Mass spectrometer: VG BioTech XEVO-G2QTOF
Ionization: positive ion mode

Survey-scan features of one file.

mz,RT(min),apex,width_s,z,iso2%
223.135,3.64,4.8e2,3,-,-
933.224,3.65,4.9e2,2,1,18
110.020,3.65,4.2e2,7,-,-
289.077,3.67,6.2e2,3,-,-
129.053,3.67,5.0e2,2,-,-
157.047,3.67,4.6e2,2,-,-
139.038,3.67,4.2e2,2,-,-
207.066,3.67,9.4e2,5,1,-
171.020,3.67,7.1e2,3,-,-
451.122,3.68,4.9e2,3,-,-
648.214,3.68,5.0e2,3,-,-
934.237,3.68,4.0e2,4,-,-
393.079,3.68,7.5e2,3,-,-
449.108,3.68,6.4e2,3,-,-
209.150,3.68,5.9e2,1,-,-
466.103,3.68,7.0e2,3,1,-
307.129,3.68,5.6e2,1,-,-
463.084,3.68,4.0e2,1,-,-
477.226,3.68,3.7e2,2,-,-
183.138,3.68,3.7e2,1,-,-
375.067,3.68,5.3e2,1,-,-
240.158,3.68,4.8e2,3,-,-
933.249,3.69,5.3e2,3,-,-
625.160,3.69,9.4e2,3,1,-
387.207,3.69,8.8e2,1,-,-
499.149,3.69,4.0e2,1,-,-
694.218,3.69,3.8e2,2,-,-
666.224,3.69,7.6e2,1,-,-
375.059,3.69,3.5e2,0,-,-
665.211,3.69,8.8e2,3,-,-
463.092,3.69,4.0e2,3,-,-
637.270,3.69,3.5e2,1,-,-
128.107,3.70,3.9e2,2,-,-
183.139,3.70,3.8e2,1,-,-
370.118,3.70,3.5e2,1,-,-
625.151,3.70,6.6e2,1,-,-
111.019,3.70,3.6e2,1,-,-
208.141,3.70,5.1e2,2,-,-
235.173,3.70,4.5e2,1,-,-
219.148,3.70,9.1e2,1,-,-
638.259,3.70,5.8e2,1,1,-
705.228,3.70,4.8e2,2,-,-
473.232,3.71,5.2e2,1,-,-
666.213,3.71,4.1e2,1,1,-
158.961,3.71,1.1e3,14,-,-
624.285,3.71,7.0e2,3,-,-
455.135,3.71,6.3e2,1,-,-
537.202,3.71,6.0e2,1,-,-
243.175,3.71,4.1e2,1,-,-
387.201,3.71,1.1e3,6,1,-
917.252,3.71,9.6e2,1,-,-
624.276,3.71,7.2e2,2,-,-
375.155,3.71,6.3e2,2,-,-
225.149,3.71,9.7e2,9,-,-
432.251,3.71,5.0e2,1,-,-
520.210,3.71,4.8e2,1,-,-
519.199,3.72,8.9e2,3,-,-
357.143,3.72,3.9e2,2,-,-
466.109,3.72,5.0e2,1,-,-
434.199,3.72,3.6e2,1,-,-
705.233,3.72,1.1e3,1,1,24
918.260,3.72,5.9e2,1,-,-
227.167,3.72,4.4e2,2,-,-
404.228,3.72,4.9e2,1,-,-
169.122,3.72,3.6e2,2,-,-
934.257,3.73,4.9e2,1,-,-
515.231,3.73,4.5e2,2,-,-
240.161,3.73,3.7e2,1,-,-
375.067,3.73,5.5e2,2,-,-
208.141,3.73,4.7e2,1,-,-
243.177,3.73,4.3e2,1,-,-
375.061,3.73,4.2e2,1,-,-
157.049,3.73,4.7e2,2,-,-
375.146,3.73,4.3e2,1,-,-
147.116,3.74,4.7e2,3,-,-
175.060,3.74,4.5e2,3,-,-
392.080,3.74,4.2e2,1,-,-
932.254,3.74,3.9e2,1,-,-
537.207,3.74,6.8e2,1,-,-
689.252,3.74,6.7e2,2,-,-
223.133,3.74,8.2e2,2,-,-
393.076,3.74,7.2e2,4,-,-
393.081,3.74,7.1e2,2,-,-
517.125,3.74,4.8e2,1,-,-
191.139,3.75,3.6e2,1,-,-
195.137,3.75,8.8e2,3,-,-
177.127,3.75,5.0e2,2,-,-
357.143,3.75,3.9e2,1,-,-
918.231,3.75,3.6e2,1,-,-
549.254,3.75,7.3e2,2,1,-
355.104,3.75,6.0e2,2,-,-
401.164,3.75,7.8e2,1,-,-
636.252,3.75,4.4e2,2,-,-
518.144,3.75,4.0e2,2,-,-
519.202,3.75,3.8e2,0,-,-
210.150,3.76,4.1e2,3,-,-
417.168,3.76,3.8e2,1,-,-
440.251,3.76,4.6e2,1,-,-
440.243,3.76,4.1e2,2,-,-
523.192,3.76,7.2e2,1,-,-
613.168,3.76,7.1e2,2,-,-
209.116,3.76,5.2e2,1,-,-
413.214,3.76,5.2e2,1,-,-
636.240,3.76,4.0e2,1,-,-
417.158,3.77,6.5e2,1,-,-
689.225,3.77,4.7e2,1,-,-
435.160,3.77,4.1e2,1,-,-
393.080,3.77,3.6e2,1,-,-
149.096,3.77,3.6e2,4,-,-
263.145,3.77,4.0e2,1,-,-
705.237,3.77,6.0e2,1,-,-
434.151,3.77,5.3e2,2,-,-
145.050,3.77,4.9e2,3,-,-
549.244,3.77,3.9e2,1,-,-
448.102,3.77,7.1e2,1,-,-
153.090,3.77,4.3e2,1,-,-
689.244,3.77,4.1e2,1,-,-
391.075,3.77,4.1e2,1,-,-
135.115,3.77,3.7e2,1,-,-
161.132,3.77,3.7e2,1,-,-
241.070,3.77,4.2e2,2,-,-
401.170,3.77,4.1e2,0,-,-
263.156,3.77,3.6e2,1,-,-
449.110,3.78,6.7e2,2,-,-
124.112,3.78,3.9e2,3,-,-
163.061,3.78,3.9e2,2,-,-
211.134,3.78,3.8e2,2,-,-
179.070,3.78,4.1e2,3,-,-
107.086,3.78,5.6e2,2,-,-
315.137,3.78,3.7e2,2,-,-
263.149,3.78,6.7e2,1,-,-
127.039,3.78,4.3e2,2,-,-
448.107,3.78,7.3e2,2,-,-
435.155,3.78,6.2e2,1,-,-
517.139,3.79,6.2e2,1,-,-
191.143,3.79,5.3e2,4,-,-
339.109,3.79,8.6e2,2,1,-
401.156,3.79,4.3e2,2,-,-
590.189,3.79,3.9e2,2,-,-
916.265,3.79,8.3e2,1,-,-
165.053,3.79,4.0e2,0,-,-
131.050,3.79,3.5e2,2,-,-
483.300,3.79,5.3e2,2,-,-
148.047,3.80,1.0e3,2,-,-
523.188,3.80,8.0e2,2,1,-
934.288,3.80,3.8e2,1,-,-
227.169,3.80,3.7e2,1,-,-
582.320,3.81,4.8e2,1,-,-
163.076,3.81,3.9e2,2,-,-
916.243,3.81,8.4e2,1,-,-
582.334,3.81,5.3e2,1,-,-
377.062,3.81,3.8e2,2,-,-
107.085,3.81,4.7e2,1,-,-
355.103,3.81,3.6e2,1,-,-
295.096,3.81,4.9e2,1,-,-
665.200,3.81,4.3e2,1,-,-
666.207,3.81,3.9e2,0,-,-
369.118,3.82,3.5e2,2,-,-
679.222,3.82,5.3e2,1,-,-
665.210,3.82,5.1e2,1,-,-
664.208,3.83,1.1e3,3,-,-
916.258,3.83,5.0e2,1,-,-
1035.404,3.83,5.1e2,1,-,-
679.231,3.83,4.7e2,1,-,-
624.271,3.83,6.7e2,1,-,-
652.227,3.83,4.0e2,1,-,-
666.223,3.83,3.5e2,1,-,-
284.134,3.83,5.2e2,1,-,-
571.206,3.83,4.0e2,2,-,-
1035.423,3.84,4.1e2,1,-,-
602.247,3.84,4.0e2,2,-,-
1180.461,3.84,8.1e2,2,1,-
621.260,3.84,6.6e2,1,-,-
571.217,3.84,5.1e2,1,-,-
154.159,3.84,3.6e2,1,-,-
986.306,3.84,3.5e2,1,-,-
301.622,3.84,4.6e2,1,2,-
193.157,3.84,3.9e2,2,-,-
684.273,3.84,3.7e2,2,-,-
284.129,3.84,1.0e3,3,-,-
151.112,3.85,8.0e2,3,-,-
1008.458,3.85,4.3e2,0,-,-
837.298,3.85,4.5e2,1,-,-
369.192,3.85,7.8e2,4,1,-
227.118,3.85,6.0e2,2,-,-
301.626,3.85,5.1e2,1,-,-
432.265,3.85,6.2e2,1,-,-
1181.481,3.85,4.0e2,1,-,-
130.966,3.86,3.7e2,1,-,-
1180.442,3.86,5.4e2,2,1,-
161.133,3.86,4.3e2,2,-,-
621.265,3.86,5.7e2,1,-,-
371.148,3.86,4.4e2,2,-,-
678.245,3.86,3.8e2,1,-,-
980.394,3.86,3.8e2,3,-,-
135.117,3.86,3.8e2,3,-,-
432.258,3.86,5.3e2,2,-,-
604.257,3.86,5.0e2,1,-,-
446.182,3.86,3.7e2,0,-,-
517.131,3.87,7.7e2,3,-,-
